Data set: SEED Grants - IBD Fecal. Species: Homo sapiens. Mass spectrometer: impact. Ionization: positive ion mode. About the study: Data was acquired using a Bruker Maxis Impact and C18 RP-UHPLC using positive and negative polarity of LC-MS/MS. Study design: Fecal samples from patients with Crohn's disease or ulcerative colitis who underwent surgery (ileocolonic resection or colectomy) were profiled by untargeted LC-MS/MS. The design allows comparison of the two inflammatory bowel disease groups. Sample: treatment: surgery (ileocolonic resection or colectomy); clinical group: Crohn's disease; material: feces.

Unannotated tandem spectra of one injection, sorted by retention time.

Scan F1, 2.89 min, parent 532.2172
strong (>30%): 473.143 474.147
medium (5-30%): 265.083 275.089 297.113 532.218
weak (<5%): 231.064 293.080 325.106 342.113

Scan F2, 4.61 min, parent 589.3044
strong (>30%): 464.217 465.224 466.229 589.302
medium (5-30%): 346.190 348.204 392.197 405.199 406.210 421.234

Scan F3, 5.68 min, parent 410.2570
strong (>30%): 145.099 199.148 215.177 309.257 337.250 355.262 356.262 392.246 401.242

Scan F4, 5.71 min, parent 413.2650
strong (>30%): 411.249 413.265

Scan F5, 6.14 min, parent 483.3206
strong (>30%): 483.322
medium (5-30%): 441.309 465.310

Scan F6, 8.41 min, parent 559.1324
strong (>30%): 559.130
medium (5-30%): 225.040
weak (<5%): 283.045 301.058 356.070

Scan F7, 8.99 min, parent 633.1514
strong (>30%): 633.150
medium (5-30%): 355.066
weak (<5%): 223.062 299.060 357.072

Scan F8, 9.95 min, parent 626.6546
strong (>30%): 623.033 624.035
medium (5-30%): 190.900 478.987 541.007 542.009 560.015 625.035
weak (<5%): 477.984 540.012

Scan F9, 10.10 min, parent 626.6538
strong (>30%): 623.033 624.034
medium (5-30%): 190.900 393.976 540.007 541.012 542.010 559.018 560.023 625.036

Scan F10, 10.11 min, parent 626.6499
strong (>30%): 623.033 624.035
medium (5-30%): 190.899 477.996 478.994 540.004 541.005 625.032
weak (<5%): 542.008 559.019
